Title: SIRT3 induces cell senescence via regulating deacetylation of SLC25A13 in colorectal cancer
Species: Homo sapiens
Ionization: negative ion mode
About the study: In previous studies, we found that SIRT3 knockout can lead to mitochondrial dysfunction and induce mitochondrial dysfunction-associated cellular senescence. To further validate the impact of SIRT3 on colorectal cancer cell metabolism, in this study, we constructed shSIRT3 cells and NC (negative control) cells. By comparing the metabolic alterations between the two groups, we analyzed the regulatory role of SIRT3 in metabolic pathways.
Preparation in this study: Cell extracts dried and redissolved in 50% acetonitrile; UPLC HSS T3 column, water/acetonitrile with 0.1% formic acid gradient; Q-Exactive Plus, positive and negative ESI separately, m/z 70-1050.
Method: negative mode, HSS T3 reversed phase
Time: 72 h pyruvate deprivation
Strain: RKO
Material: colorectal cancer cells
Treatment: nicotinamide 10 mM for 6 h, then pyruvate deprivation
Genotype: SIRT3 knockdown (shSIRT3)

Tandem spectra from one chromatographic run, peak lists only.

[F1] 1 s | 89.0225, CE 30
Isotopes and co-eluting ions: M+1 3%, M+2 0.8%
M/Z,Relative %
59.012,1
60.991,31
71.012,3
87.007,3
89.023,100

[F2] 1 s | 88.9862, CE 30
M/Z,Relative %
59.012,3
60.991,100
71.012,9
71.057,2
87.007,4
88.986,65

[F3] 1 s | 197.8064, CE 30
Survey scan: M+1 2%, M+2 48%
M/Z,Relative %
103.918,4
141.911,2
153.898,3
160.840,35
162.837,87
197.806,100

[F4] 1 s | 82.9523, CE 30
M/Z,Relative %
66.957,4
82.952,100

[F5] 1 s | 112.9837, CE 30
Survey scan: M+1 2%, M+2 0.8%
M/Z,Relative %
68.994,100
69.033,6
85.028,10
90.880,3
112.984,3

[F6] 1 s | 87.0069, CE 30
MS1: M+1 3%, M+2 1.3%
M/Z,Relative %
59.012,3
71.032,2
71.040,2
87.007,100

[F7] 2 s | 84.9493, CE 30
M/Z,Relative %
68.955,4
84.949,100

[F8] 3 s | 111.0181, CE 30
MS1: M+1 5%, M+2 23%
M/Z,Relative %
67.017,1
68.012,2
75.069,1
83.012,1
111.018,100

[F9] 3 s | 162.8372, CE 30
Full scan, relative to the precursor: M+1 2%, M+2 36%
M/Z,Relative %
59.012,1
61.987,20
74.952,1
78.917,1
87.923,4
89.924,3
93.032,3
103.918,4
118.942,3
119.048,8
119.937,1
120.044,5
121.039,1
123.944,1
125.871,4
127.868,6
135.043,1
136.039,5
145.860,1
157.861,2
159.858,4
162.837,100

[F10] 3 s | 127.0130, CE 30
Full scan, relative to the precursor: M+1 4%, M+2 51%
M/Z,Relative %
57.971,4
76.932,4
82.028,23
83.049,7
84.044,7
86.022,6
127.013,100

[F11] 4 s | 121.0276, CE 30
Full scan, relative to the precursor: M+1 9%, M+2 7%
M/Z,Relative %
66.033,1
93.033,1
94.028,21
108.020,1
121.028,100

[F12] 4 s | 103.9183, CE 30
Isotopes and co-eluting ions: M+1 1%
M/Z,Relative %
59.012,4
72.991,9
75.007,9
87.923,1
103.918,100

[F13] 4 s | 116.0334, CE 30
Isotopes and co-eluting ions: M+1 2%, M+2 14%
M/Z,Relative %
59.012,4
71.048,2
72.044,4
73.028,100
74.023,5
88.038,3
98.023,5
99.007,10
99.924,18
116.033,13

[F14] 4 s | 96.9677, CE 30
M/Z,Relative %
78.957,100
79.955,2
96.968,18

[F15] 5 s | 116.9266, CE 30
M/Z,Relative %
59.012,3
68.922,2
71.048,2
72.007,2
73.028,61
74.023,2
74.031,2
99.007,6
99.924,13
100.924,2
116.927,100

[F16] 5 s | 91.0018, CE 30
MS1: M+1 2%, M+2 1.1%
M/Z,Relative %
62.996,100
65.013,86

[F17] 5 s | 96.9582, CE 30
M/Z,Relative %
78.957,100
79.955,2
96.958,78

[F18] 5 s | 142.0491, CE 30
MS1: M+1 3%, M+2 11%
M/Z,Relative %
71.034,6
99.043,17
114.054,7
123.900,6
142.049,100

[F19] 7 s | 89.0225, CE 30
M/Z,Relative %
59.012,1
60.991,33
71.012,2
87.007,2
89.023,100

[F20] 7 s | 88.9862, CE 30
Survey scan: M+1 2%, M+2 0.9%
M/Z,Relative %
55.906,2
59.012,4
60.991,100
71.012,11
77.069,3
87.007,10
88.986,54

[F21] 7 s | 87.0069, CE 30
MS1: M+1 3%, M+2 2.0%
M/Z,Relative %
59.012,3
62.988,2
65.344,2
69.235,7
87.007,100

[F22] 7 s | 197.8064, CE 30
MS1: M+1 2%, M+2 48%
M/Z,Relative %
61.987,14
103.918,20
122.892,4
123.900,6
141.911,17
153.898,14
160.840,33
162.837,83
169.906,3
197.806,100

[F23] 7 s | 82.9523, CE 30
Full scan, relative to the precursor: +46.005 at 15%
M/Z,Relative %
66.957,4
82.952,100

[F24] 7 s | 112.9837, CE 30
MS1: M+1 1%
M/Z,Relative %
68.994,100
69.033,15
70.028,2
71.012,2
85.028,13
112.984,3

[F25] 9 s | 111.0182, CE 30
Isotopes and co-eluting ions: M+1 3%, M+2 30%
M/Z,Relative %
67.017,1
67.028,2
68.012,2
83.012,1
84.044,1
101.913,1
111.018,100

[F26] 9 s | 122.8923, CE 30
M/Z,Relative %
66.033,3
68.012,3
82.028,4
87.923,49
94.028,27
95.012,100
96.044,13
105.934,19
122.892,69

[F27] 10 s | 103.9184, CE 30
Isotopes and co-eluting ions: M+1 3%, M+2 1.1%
M/Z,Relative %
59.012,2
72.991,6
75.007,6
87.923,2
103.918,100

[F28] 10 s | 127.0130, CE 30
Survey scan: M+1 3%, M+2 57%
M/Z,Relative %
82.028,22
84.043,6
120.063,4
127.013,100

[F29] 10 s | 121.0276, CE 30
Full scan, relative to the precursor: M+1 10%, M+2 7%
M/Z,Relative %
66.033,1
94.028,20
108.020,1
121.028,100

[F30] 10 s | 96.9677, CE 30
M/Z,Relative %
78.957,100
79.955,2
96.968,20

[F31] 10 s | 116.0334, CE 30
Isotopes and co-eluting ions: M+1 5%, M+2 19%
M/Z,Relative %
59.012,4
71.048,3
72.044,3
73.028,100
74.023,5
88.039,4
98.023,4
99.007,9
99.924,25
116.033,15

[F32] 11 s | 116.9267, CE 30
M/Z,Relative %
59.012,2
71.048,1
73.028,53
74.023,1
74.031,1
99.007,5
99.924,13
100.924,1
116.927,100

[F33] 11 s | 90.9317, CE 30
M/Z,Relative %
62.996,1
65.013,1
90.932,100

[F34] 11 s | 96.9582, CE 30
M/Z,Relative %
78.957,100
79.956,2
96.958,71

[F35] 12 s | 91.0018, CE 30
M/Z,Relative %
62.996,100
65.012,96

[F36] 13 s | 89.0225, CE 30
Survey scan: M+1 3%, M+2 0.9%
M/Z,Relative %
59.012,2
60.991,36
68.932,1
71.012,2
87.007,2
89.023,100

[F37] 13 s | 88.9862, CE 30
M/Z,Relative %
52.939,2
60.991,100
71.012,9
87.007,4
88.986,56

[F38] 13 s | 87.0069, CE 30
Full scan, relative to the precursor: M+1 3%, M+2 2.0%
M/Z,Relative %
50.112,2
54.207,2
56.989,2
59.012,3
69.709,7
87.007,100

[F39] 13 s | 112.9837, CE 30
M/Z,Relative %
68.994,100
69.033,20
85.028,11
112.984,5

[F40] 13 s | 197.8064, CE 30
M/Z,Relative %
61.987,42
87.923,3
103.918,74
122.892,17
123.900,22
123.945,2
141.911,62
153.898,43
154.904,7
160.840,33
162.837,84
169.905,13
197.806,100
